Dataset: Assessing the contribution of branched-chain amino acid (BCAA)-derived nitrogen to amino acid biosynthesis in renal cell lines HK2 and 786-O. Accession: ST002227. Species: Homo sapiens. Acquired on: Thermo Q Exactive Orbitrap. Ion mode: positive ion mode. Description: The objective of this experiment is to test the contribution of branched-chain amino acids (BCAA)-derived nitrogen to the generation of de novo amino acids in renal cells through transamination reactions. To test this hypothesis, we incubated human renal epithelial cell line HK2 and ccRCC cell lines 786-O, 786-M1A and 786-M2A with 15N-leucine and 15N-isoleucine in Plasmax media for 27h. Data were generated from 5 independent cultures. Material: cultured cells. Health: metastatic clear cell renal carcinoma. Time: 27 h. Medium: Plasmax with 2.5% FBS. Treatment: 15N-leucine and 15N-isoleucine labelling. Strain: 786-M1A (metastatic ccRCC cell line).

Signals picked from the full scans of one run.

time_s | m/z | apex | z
273 | 139.050 | 2.5e5 | -
273 | 133.093 | 2.0e5 | -
273 | 257.073 | 1.5e5 | -
273 | 133.083 | 1.4e5 | -
273 | 250.117 | 8.8e4 | -
273 | 388.253 | 8.3e4 | -
274 | 133.114 | 1.5e5 | -
274 | 418.315 | 1.2e5 | -
274 | 212.126 | 1.1e5 | -
274 | 111.055 | 9.9e4 | -
275 | 291.069 | 2.5e5 | -
275 | 556.440 | 1.4e5 | -
275 | 109.101 | 1.2e5 | -
275 | 439.381 | 1.1e5 | -
275 | 214.126 | 8.7e4 | -
275 | 132.087 | 8.7e4 | -
275 | 228.083 | 8.4e4 | -
275 | 344.185 | 8.2e4 | -
277 | 97.039 | 1.4e5 | -
277 | 176.065 | 1.2e5 | -
277 | 282.029 | 9.0e4 | -
277 | 571.459 | 8.7e4 | -
279 | 164.091 | 1.4e5 | -
279 | 137.045 | 1.3e5 | -
279 | 95.060 | 1.1e5 | -
279 | 115.075 | 1.1e5 | -
279 | 151.057 | 1.0e5 | -
280 | 139.050 | 3.3e5 | -
282 | 123.055 | 9.2e5 | -
282 | 88.075 | 6.5e5 | -
283 | 156.174 | 9.4e5 | 1
283 | 104.052 | 5.8e5 | -
283 | 104.107 | 1.1e5 | -
283 | 247.226 | 8.8e4 | -
283 | 150.051 | 8.7e4 | -
284 | 234.014 | 9.5e4 | -
286 | 157.060 | 1.6e5 | -
286 | 102.055 | 1.5e5 | -
287 | 148.042 | 1.2e5 | -
287 | 214.119 | 1.1e5 | -
287 | 175.071 | 1.0e5 | -
288 | 98.984 | 5.2e5 | -
288 | 277.198 | 1.2e5 | -
288 | 405.127 | 8.6e4 | -
289 | 261.159 | 1.0e5 | -
289 | 153.090 | 9.0e4 | -
289 | 658.507 | 8.5e4 | -
291 | 166.097 | 2.4e5 | -
291 | 155.053 | 1.5e5 | -
291 | 403.130 | 1.4e5 | -
292 | 194.048 | 2.8e5 | -
292 | 274.909 | 1.1e5 | -
293 | 199.180 | 1.0e5 | -
295 | 205.085 | 1.2e5 | -
295 | 223.128 | 1.0e5 | -
295 | 206.146 | 8.0e4 | -
295 | 188.059 | 8.0e4 | -
296 | 98.984 | 5.9e5 | -
297 | 138.054 | 4.3e5 | -
297 | 222.096 | 1.5e5 | -
298 | 244.078 | 8.4e5 | 1
298 | 204.086 | 3.3e5 | -
298 | 205.068 | 1.3e5 | -
298 | 212.063 | 1.0e5 | -
298 | 344.227 | 8.5e4 | -
300 | 146.060 | 7.3e5 | -
300 | 186.076 | 1.2e5 | -
301 | 243.052 | 2.6e5 | -
301 | 218.091 | 1.3e5 | -
301 | 322.153 | 9.6e4 | -
301 | 127.111 | 8.1e4 | -
302 | 250.050 | 5.3e5 | -
302 | 205.086 | 3.6e5 | -
302 | 246.123 | 2.2e5 | -
302 | 205.109 | 1.1e5 | -
304 | 144.080 | 5.3e5 | -
304 | 416.183 | 3.8e5 | -
304 | 289.052 | 3.1e5 | -
304 | 409.185 | 1.6e5 | -
304 | 275.103 | 1.6e5 | -
304 | 105.953 | 1.4e5 | -
304 | 224.112 | 1.2e5 | -
304 | 250.063 | 1.1e5 | -
304 | 527.433 | 1.0e5 | -
304 | 147.063 | 9.8e4 | -
304 | 197.153 | 9.3e4 | -
305 | 213.123 | 6.0e5 | -
305 | 118.065 | 4.8e5 | 1
305 | 445.163 | 2.3e5 | -
305 | 475.131 | 1.9e5 | 1
305 | 212.086 | 1.8e5 | -
305 | 306.253 | 1.4e5 | -
305 | 443.227 | 1.4e5 | -
305 | 250.987 | 1.1e5 | -
305 | 395.354 | 1.0e5 | -
305 | 432.067 | 9.3e4 | -
305 | 126.054 | 8.6e4 | -
306 | 216.066 | 5.2e5 | -
306 | 206.094 | 2.5e5 | -
306 | 315.157 | 2.3e5 | -
